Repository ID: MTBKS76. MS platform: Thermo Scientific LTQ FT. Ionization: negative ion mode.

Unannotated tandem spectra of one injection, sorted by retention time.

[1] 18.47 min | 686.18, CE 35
MZ	Intensity
303.04	15
359.06	12
464.94	137
465.97	18
565.04	999
566.19	19
638.82	11

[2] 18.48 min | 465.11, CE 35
MZ	Intensity
285.11	63
302.93	999
303.92	45
340.96	14
447.06	13

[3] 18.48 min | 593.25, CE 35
MZ	Intensity
304.09	13
450.93	13
470.91	23
524.18	13
525.02	20
533.98	16
545.11	15
546.16	22
547.13	999
548.15	127

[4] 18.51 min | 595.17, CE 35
MZ	Intensity
355.07	999
356.08	197
375.10	70
385.04	771
386.08	168
415.02	304
416.04	72
433.06	247
457.05	237
475.05	952
476.01	228
487.09	136
505.08	348
506.06	77
547.07	361
548.13	171
549.06	88
576.98	217

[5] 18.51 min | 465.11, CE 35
MZ	Intensity
285.08	57
303.01	999
303.99	51
340.95	13
406.72	13

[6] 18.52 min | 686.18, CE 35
MZ	Intensity
303.08	36
464.97	309
466.02	59
565.06	999
566.14	52
638.92	22
639.78	13
640.85	11

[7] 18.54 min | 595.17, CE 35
MZ	Intensity
355.07	999
356.18	212
375.02	69
385.08	783
386.07	182
415.01	269
416.07	64
433.01	230
457.04	211
475.03	971
476.11	234
487.07	164
505.05	317
506.10	91
547.05	187
547.94	76
548.93	50
577.07	163

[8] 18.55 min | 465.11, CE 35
MZ	Intensity
285.00	65
302.97	999
303.97	42
340.96	12
406.79	19
447.03	11

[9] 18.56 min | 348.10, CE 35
MZ	Intensity
184.93	91
206.96	883
207.92	47
278.82	23
281.05	14
290.83	230
303.97	999
305.04	83

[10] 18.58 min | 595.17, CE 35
MZ	Intensity
355.03	999
356.10	190
375.08	78
385.04	819
386.11	191
415.08	279
416.07	55
433.07	295
457.00	237
474.97	946
476.10	244
487.03	177
505.06	370
506.10	69
547.08	99
549.00	62
576.97	205
578.20	61

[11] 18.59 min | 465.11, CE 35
MZ	Intensity
284.98	68
302.99	999
304.09	36
341.03	17
375.10	14
405.11	11
406.80	31
447.04	14

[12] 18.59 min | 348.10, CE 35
MZ	Intensity
184.99	64
206.93	966
208.04	40
278.85	27
280.96	13
290.91	228
300.91	11
304.00	999
304.92	62

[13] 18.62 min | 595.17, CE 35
MZ	Intensity
355.04	836
356.12	141
375.00	78
385.11	751
386.17	153
415.09	227
416.17	59
433.03	310
457.01	217
458.16	48
475.04	999
476.07	215
487.10	131
505.07	334
506.13	74
547.09	90
577.12	190
578.26	58

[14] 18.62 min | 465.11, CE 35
MZ	Intensity
285.05	79
302.97	999
304.10	56
340.93	17
375.10	26
406.02	15
406.82	49
418.88	13
447.19	13

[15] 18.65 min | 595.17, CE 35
MZ	Intensity
355.05	810
356.12	179
375.02	94
385.03	679
386.00	112
415.16	232
416.19	60
433.06	293
457.07	192
458.16	45
475.01	999
476.01	201
487.00	160
504.98	325
506.08	89
547.26	43
577.08	159
578.16	58

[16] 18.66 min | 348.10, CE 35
MZ	Intensity
185.06	53
207.01	965
208.08	32
278.94	29
290.94	237
304.02	999
304.93	66

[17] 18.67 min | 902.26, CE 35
MZ	Intensity
272.03	41
306.04	999
307.10	123
433.17	80
575.99	30
595.04	104
609.25	37
628.97	30
739.97	51
741.18	139
772.88	121
774.04	27
834.20	31
853.89	33
854.79	98
855.77	51
883.98	37
884.99	42

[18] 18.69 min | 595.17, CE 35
MZ	Intensity
271.16	60
355.05	905
356.09	169
375.05	110
385.10	764
386.07	171
415.14	234
416.11	61
433.03	340
457.06	200
458.11	52
475.00	999
476.09	175
487.07	149
505.06	293
506.23	83
577.07	191
578.02	48

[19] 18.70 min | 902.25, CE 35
MZ	Intensity
271.77	52
288.02	43
305.98	999
307.10	89
433.07	61
576.06	26
595.00	104
596.05	33
740.02	52
741.14	121
764.09	29
772.84	88
773.79	51
854.83	48
856.10	73
857.20	23
883.88	109
884.70	28

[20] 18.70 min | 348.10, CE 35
MZ	Intensity
185.05	36
206.94	999
208.00	36
278.88	25
290.93	228
304.01	968
304.99	47
321.02	13
329.05	13

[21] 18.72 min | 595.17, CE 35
MZ	Intensity
355.05	919
356.01	211
375.00	177
385.02	853
386.03	132
415.01	253
415.97	71
433.04	455
434.09	67
457.04	198
458.12	52
475.01	999
476.03	220
487.06	165
505.02	310
506.12	89
546.97	47
577.22	197

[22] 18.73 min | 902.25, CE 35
MZ	Intensity
272.16	47
306.00	999
306.96	77
385.05	41
433.03	93
505.04	29
595.11	184
596.09	33
628.89	29
740.43	37
741.11	117
764.02	94
772.97	121
773.93	50
853.74	67
854.86	85
883.90	61
884.95	46

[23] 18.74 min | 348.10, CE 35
MZ	Intensity
184.96	32
207.01	970
208.05	39
278.85	30
280.98	11
290.88	236
302.90	11
304.01	999
305.02	39
320.95	10
328.95	11

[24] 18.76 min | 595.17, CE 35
MZ	Intensity
271.04	76
355.07	999
356.07	201
375.14	175
385.10	833
386.14	189
415.06	274
416.03	72
433.08	576
434.15	64
456.99	207
475.01	861
476.14	206
487.00	148
505.07	359
506.12	76
577.03	191
578.13	74

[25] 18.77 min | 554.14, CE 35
MZ	Intensity
271.03	191
272.11	20
432.99	999
433.99	122
506.83	10
509.05	45

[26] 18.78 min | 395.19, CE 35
MZ	Intensity
326.92	13
337.06	11
347.50	24
349.09	999
350.11	140

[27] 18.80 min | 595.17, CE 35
MZ	Intensity
271.01	76
355.00	999
356.02	192
375.04	288
385.06	816
386.18	135
415.10	239
416.05	61
432.99	778
434.09	107
457.02	229
458.01	79
474.99	994
476.02	226
486.98	136
505.09	344
506.12	80
577.04	200

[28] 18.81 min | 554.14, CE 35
MZ	Intensity
271.07	170
272.16	26
433.05	999
434.03	137
509.01	19

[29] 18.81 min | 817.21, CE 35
MZ	Intensity
271.08	28
433.13	232
434.08	49
565.04	20
594.39	52
595.08	281
596.18	83
597.36	17
652.95	40
694.73	18
727.11	30
768.96	29
769.94	33
771.14	999
772.40	18
773.68	18
795.09	117
795.96	59

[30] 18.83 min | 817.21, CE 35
MZ	Intensity
433.01	102
565.15	26
592.97	11
594.90	187
595.97	14
609.05	12
652.89	32
654.21	23
771.06	999
771.96	13
795.17	111
796.10	39
797.12	12

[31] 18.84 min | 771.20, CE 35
MZ	Intensity
301.00	23
463.08	23
609.01	999
610.02	274

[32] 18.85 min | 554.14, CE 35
MZ	Intensity
271.03	145
272.07	22
433.00	999
434.07	161
506.98	10
508.98	15

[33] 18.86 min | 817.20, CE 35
MZ	Intensity
433.01	66
594.93	92
595.94	14
653.15	57
769.85	16
771.13	999
795.07	168
796.05	79
796.82	11

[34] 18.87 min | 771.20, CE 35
MZ	Intensity
301.02	33
463.06	23
609.09	999
610.10	243

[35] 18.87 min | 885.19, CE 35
MZ	Intensity
306.12	27
609.21	12
771.08	999
772.08	183
773.11	70
792.94	22
794.99	19
823.44	11
836.83	48
838.40	155
839.08	246
840.40	27
841.35	10
846.27	11

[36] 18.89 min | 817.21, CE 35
MZ	Intensity
433.17	123
434.25	26
566.36	19
594.90	165
596.06	85
633.07	44
634.37	17
653.08	269
654.02	125
655.05	38
697.17	20
754.74	24
771.05	377
773.45	23
795.02	999
796.07	445
797.14	112
801.78	15

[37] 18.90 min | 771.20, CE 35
MZ	Intensity
300.96	29
462.99	27
609.02	999
610.08	259

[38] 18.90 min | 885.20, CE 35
MZ	Intensity
771.08	999
772.07	151
773.16	48
794.45	16
815.21	10
836.96	46
838.14	25
838.80	89

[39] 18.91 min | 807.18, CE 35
MZ	Intensity
771.06	999
772.02	32

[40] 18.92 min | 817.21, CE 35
MZ	Intensity
271.06	12
433.24	19
433.97	10
449.56	15
594.90	47
596.09	25
633.16	29
652.98	187
653.96	22
654.87	49
655.99	14
695.06	10
697.18	23
735.24	11
795.01	999
796.03	392
797.01	176
798.19	16

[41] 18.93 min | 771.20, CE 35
MZ	Intensity
300.97	27
463.07	22
609.09	999
610.12	259

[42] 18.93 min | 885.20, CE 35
MZ	Intensity
771.14	999
772.07	123
773.06	14
793.03	14
794.29	12
837.02	35
838.11	38
839.03	35

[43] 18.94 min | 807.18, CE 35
MZ	Intensity
771.11	999

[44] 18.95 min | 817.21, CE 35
MZ	Intensity
433.12	18
595.00	33
596.30	14
607.13	15
653.12	62
654.10	20
654.89	21
771.09	999
795.04	230
796.18	104
797.11	34

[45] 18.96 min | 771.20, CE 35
MZ	Intensity
301.01	30
463.07	25
609.04	999
610.07	264

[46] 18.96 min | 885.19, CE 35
MZ	Intensity
771.02	999
772.11	119
792.92	13
795.09	20
836.97	59
838.13	27
839.04	48

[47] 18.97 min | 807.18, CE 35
MZ	Intensity
771.09	999

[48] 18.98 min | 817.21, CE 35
MZ	Intensity
433.11	99
435.08	21
450.93	22
461.03	23
593.08	17
595.05	133
632.93	40
633.98	36
652.96	268
654.38	80
655.31	46
656.33	23
771.15	464
773.97	19
794.96	999
796.04	460
797.17	164
800.38	19

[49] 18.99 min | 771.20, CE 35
MZ	Intensity
301.02	30
463.04	19
609.10	999
610.05	282

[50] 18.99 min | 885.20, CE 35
MZ	Intensity
306.11	21
579.13	12
771.06	999
772.11	104
773.01	22
795.21	16
836.96	42
837.98	35
838.92	71

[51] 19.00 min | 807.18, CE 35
MZ	Intensity
771.05	999
772.08	13

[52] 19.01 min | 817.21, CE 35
MZ	Intensity
352.91	12
433.14	49
461.19	14
594.84	40
607.09	16
633.70	28
653.01	100
654.97	10
768.76	21
771.12	999
795.05	252
796.03	133
797.09	44

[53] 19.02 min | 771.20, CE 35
MZ	Intensity
301.07	31
463.04	26
609.05	999
610.03	275

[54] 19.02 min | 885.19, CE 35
MZ	Intensity
306.02	29
771.07	999
772.07	77
773.03	41
795.17	19
836.95	62
838.14	45
838.86	248
839.85	10

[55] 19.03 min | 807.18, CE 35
MZ	Intensity
771.09	999

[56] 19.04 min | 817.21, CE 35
MZ	Intensity
353.08	30
433.14	118
461.08	41
462.13	14
594.92	151
596.04	36
606.99	57
607.93	27
609.06	37
632.77	21
652.96	67
768.73	40
769.81	31
771.05	999
794.57	17
795.20	152
796.07	58
797.13	17

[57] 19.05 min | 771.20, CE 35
MZ	Intensity
301.05	32
463.01	28
609.09	999
610.11	269

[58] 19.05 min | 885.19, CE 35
MZ	Intensity
306.02	57
497.04	13
557.97	11
579.16	53
665.12	13
720.92	18
771.09	999
772.16	183
792.82	20
795.07	36
811.08	11
836.97	83
838.36	259
839.02	533
839.98	17
846.42	27
866.12	17
868.07	11

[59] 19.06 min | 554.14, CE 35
MZ	Intensity
271.02	108
272.10	12
433.02	999
434.03	139
509.07	12

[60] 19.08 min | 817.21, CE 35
MZ	Intensity
432.92	226
434.05	27
461.12	69
565.14	34
594.23	36
594.91	244
595.97	73
596.91	44
607.09	64
608.07	55
653.18	42
693.39	29
768.71	59
769.79	32
771.08	999
795.05	108
796.21	97
797.05	58

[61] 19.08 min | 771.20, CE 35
MZ	Intensity
301.05	22
463.00	22
609.05	999
609.99	292

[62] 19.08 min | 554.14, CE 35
MZ	Intensity
271.00	106
433.07	999
434.06	108
508.91	15

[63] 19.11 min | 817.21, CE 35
MZ	Intensity
353.04	25
433.17	264
434.20	46
461.04	67
489.52	23
565.21	44
592.86	39
594.99	427
596.03	129
597.05	27
607.08	71
608.13	76
653.02	25
768.98	41
769.95	85
771.06	999
795.07	78
796.16	71

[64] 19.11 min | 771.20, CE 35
MZ	Intensity
300.96	31
463.12	19
608.99	999
610.05	263

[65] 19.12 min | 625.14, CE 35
MZ	Intensity
301.00	187
302.12	29
343.00	21
462.05	112
463.09	999
464.09	181
505.09	49
576.80	12
607.08	10

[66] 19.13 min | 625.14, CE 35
MZ	Intensity
300.91	197
301.91	29
343.05	22
461.95	117
463.00	999
463.99	184
504.96	45
506.06	15
578.05	12

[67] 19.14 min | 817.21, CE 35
MZ	Intensity
433.06	598
434.11	116
466.95	60
489.25	50
565.15	51
566.08	42
594.99	779
596.03	202
607.12	131
608.23	160
609.17	42
653.13	41
768.86	85
769.94	180
771.14	999
795.11	67
796.05	71
798.86	42

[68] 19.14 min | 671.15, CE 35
MZ	Intensity
342.88	52
344.04	39
407.19	22
467.19	22
507.25	21
508.18	30
556.13	20
571.98	20
585.93	20
593.03	32
623.94	117
625.05	999
626.07	83
627.14	42
648.99	51
651.10	148
652.18	67
653.14	36

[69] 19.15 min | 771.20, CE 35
MZ	Intensity
300.97	29
463.12	26
609.07	999
610.03	280

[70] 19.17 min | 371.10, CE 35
MZ	Intensity
162.97	68
209.04	78
324.97	999
326.03	12

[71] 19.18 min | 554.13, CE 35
MZ	Intensity
271.09	93
271.98	11
433.01	999
434.04	111
509.05	11

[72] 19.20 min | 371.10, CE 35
MZ	Intensity
163.03	88
208.99	107
210.02	12
325.00	999

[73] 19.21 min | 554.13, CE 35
MZ	Intensity
270.99	93
272.07	14
432.99	999
434.05	123
509.00	10

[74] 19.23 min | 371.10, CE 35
MZ	Intensity
163.04	71
209.01	126
324.93	999
